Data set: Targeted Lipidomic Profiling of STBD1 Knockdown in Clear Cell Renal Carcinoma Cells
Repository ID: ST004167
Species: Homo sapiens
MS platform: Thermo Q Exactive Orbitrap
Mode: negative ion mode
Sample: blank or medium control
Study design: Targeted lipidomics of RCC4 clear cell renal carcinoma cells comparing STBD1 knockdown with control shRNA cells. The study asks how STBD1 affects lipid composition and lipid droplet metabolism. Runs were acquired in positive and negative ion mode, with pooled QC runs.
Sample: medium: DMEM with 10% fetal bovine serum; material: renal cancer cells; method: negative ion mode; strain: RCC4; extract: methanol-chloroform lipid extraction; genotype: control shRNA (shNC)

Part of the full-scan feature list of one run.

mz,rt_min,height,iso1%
424.911,5.57,1.8e4,-
335.891,5.57,1.8e4,-
712.839,5.57,1.8e4,-
289.130,5.57,1.7e4,-
298.888,5.57,1.7e4,-
299.223,5.57,1.7e4,-
332.922,5.57,1.7e4,-
355.859,5.57,1.6e4,-
506.114,5.57,1.6e4,-
260.916,5.57,1.6e4,-
601.823,5.57,1.6e4,-
672.860,5.57,1.5e4,-
574.849,5.57,1.5e4,-
330.899,5.57,1.5e4,-
269.155,5.57,1.5e4,-
356.923,5.57,1.5e4,-
782.832,5.57,1.5e4,-
341.270,5.57,1.4e4,-
380.873,5.57,1.4e4,-
404.882,5.57,1.4e4,-
448.861,5.57,1.4e4,-
264.030,5.57,1.3e4,-
238.870,5.57,1.3e4,-
343.249,5.57,1.3e4,-
556.878,5.57,1.3e4,-
616.846,5.57,1.2e4,-
224.093,5.57,1.2e4,-
634.890,5.57,1.1e4,-
582.881,5.60,1.4e5,-
310.931,5.60,1.3e5,-
396.891,5.60,1.1e5,-
311.202,5.60,1.0e5,34
265.148,5.60,1.0e5,-
439.889,5.60,9.8e4,-
283.264,5.60,9.7e4,28
325.217,5.60,9.4e4,32
442.894,5.60,8.9e4,-
460.146,5.60,8.6e4,-
306.919,5.60,8.4e4,-
374.907,5.60,8.3e4,-
231.931,5.60,7.2e4,-
464.879,5.60,7.2e4,-
791.487,5.60,6.8e4,35
394.891,5.60,6.4e4,-
440.889,5.60,6.2e4,-
578.870,5.60,5.9e4,-
221.155,5.60,5.7e4,-
1352.770,5.60,5.5e4,48
365.888,5.60,5.2e4,-
328.904,5.60,5.1e4,-
382.182,5.60,4.9e4,-
367.264,5.60,4.8e4,-
443.865,5.60,4.6e4,-
221.842,5.60,4.6e4,-
501.863,5.60,4.5e4,-
398.887,5.60,4.4e4,-
226.966,5.60,4.3e4,-
304.914,5.60,4.2e4,-
458.889,5.60,4.2e4,-
507.876,5.60,4.0e4,-
445.150,5.60,3.8e4,-
386.862,5.60,3.7e4,-
530.867,5.60,3.7e4,-
536.884,5.60,3.6e4,-
468.897,5.60,3.4e4,-
724.873,5.60,3.2e4,-
504.118,5.60,3.2e4,-
708.827,5.60,3.1e4,-
254.917,5.60,3.1e4,-
526.850,5.60,3.1e4,-
575.864,5.60,3.0e4,-
420.156,5.60,2.8e4,-
225.897,5.60,2.7e4,-
604.873,5.60,2.7e4,-
400.169,5.60,2.7e4,-
326.904,5.60,2.7e4,-
489.278,5.60,2.6e4,-
275.880,5.60,2.6e4,-
495.847,5.60,2.5e4,-
566.903,5.60,2.5e4,-
296.891,5.60,2.5e4,-
338.198,5.60,2.5e4,-
400.910,5.60,2.4e4,-
210.949,5.60,2.4e4,-
322.905,5.60,2.4e4,-
901.545,5.60,2.4e4,-
636.827,5.60,2.4e4,-
458.863,5.60,2.3e4,-
283.171,5.60,2.3e4,-
668.841,5.60,2.2e4,-
427.859,5.60,2.2e4,-
502.849,5.60,2.1e4,-
316.897,5.60,2.1e4,-
395.909,5.60,2.1e4,-
569.848,5.60,2.1e4,-
312.886,5.60,2.0e4,-
366.875,5.60,2.0e4,-
776.815,5.60,2.0e4,-
204.940,5.60,2.0e4,-
435.894,5.60,1.9e4,-
602.849,5.60,1.8e4,-
401.926,5.60,1.8e4,-
456.862,5.60,1.8e4,-
648.854,5.60,1.8e4,-
594.838,5.60,1.8e4,-
370.887,5.60,1.7e4,-
520.859,5.60,1.7e4,-
678.817,5.60,1.7e4,-
463.897,5.60,1.7e4,-
289.886,5.60,1.7e4,-
534.862,5.60,1.6e4,-
630.811,5.60,1.6e4,-
350.843,5.60,1.6e4,-
220.146,5.60,1.6e4,-
570.838,5.60,1.6e4,-
662.826,5.60,1.5e4,-
658.813,5.60,1.4e4,-
579.841,5.60,1.4e4,-
429.860,5.60,1.4e4,-
359.208,5.60,1.3e4,-
309.207,5.60,1.2e4,-
205.988,5.60,1.1e4,-
236.105,5.62,8.5e4,-
219.845,5.62,7.2e4,-
322.914,5.62,6.4e4,-
504.865,5.62,6.1e4,-
375.878,5.62,4.1e4,-
229.874,5.62,4.1e4,-
390.902,5.62,3.8e4,-
239.949,5.62,3.6e4,-
308.916,5.62,3.1e4,-
339.233,5.62,3.0e4,-
444.892,5.62,3.0e4,-
321.280,5.62,2.8e4,-
333.938,5.62,2.3e4,-
300.902,5.62,2.2e4,-
239.129,5.62,2.1e4,-
560.886,5.62,2.0e4,-
229.108,5.62,2.0e4,-
364.878,5.62,1.8e4,-
704.814,5.62,1.8e4,-
288.937,5.62,1.7e4,-
537.901,5.62,1.5e4,-
227.894,5.62,1.4e4,-
244.898,5.62,1.4e4,-
202.939,5.62,1.4e4,-
241.946,5.62,1.3e4,-
590.825,5.62,1.3e4,-
426.849,5.62,1.2e4,-
201.940,5.62,1.2e4,-
656.885,5.65,6.2e4,-
200.858,5.65,2.9e4,-
317.952,5.65,2.1e4,-
212.911,5.65,1.8e4,-
438.875,5.65,1.8e4,-
317.161,5.65,1.6e4,-
232.915,5.65,1.4e4,-
609.400,5.67,1.8e4,-
409.205,5.70,4.4e4,-
1149.691,5.73,2.2e4,-
867.515,5.78,5.8e4,58
562.824,5.78,1.1e4,-
961.605,5.81,9.4e4,66
913.584,5.81,5.1e4,45
951.576,5.83,1.1e5,73
978.595,5.83,2.5e4,56
522.323,5.83,2.3e4,-
495.304,5.83,2.1e4,-
624.867,5.83,1.3e4,-
505.333,5.86,1.1e5,42
619.310,5.86,4.2e4,54
459.328,5.86,1.3e4,-
817.503,5.92,3.8e4,53
500.853,5.94,1.9e4,-
846.587,5.94,1.1e4,-
716.843,5.94,1.1e4,-
843.519,6.02,1.8e4,-
317.831,6.02,1.2e4,-
340.941,6.10,2.3e4,-
743.488,6.10,1.4e4,-
281.212,6.10,1.1e4,-
605.889,6.12,1.9e4,-
564.345,6.12,1.8e4,-
1137.691,6.12,1.2e4,68
805.502,6.17,1.3e4,-
643.851,6.17,1.3e4,-
1265.982,6.17,1.2e4,-
459.327,6.20,4.4e4,47
495.304,6.20,2.6e4,-
345.192,6.20,1.1e4,-
820.572,6.22,4.9e4,43
836.566,6.22,1.1e4,-
769.503,6.25,2.8e4,57
457.318,6.28,1.1e4,-
638.827,6.30,1.2e4,-
1370.781,6.33,2.5e4,-
855.504,6.35,2.9e4,49
611.409,6.35,2.5e4,-
846.586,6.35,1.5e4,-
818.556,6.35,1.4e4,-
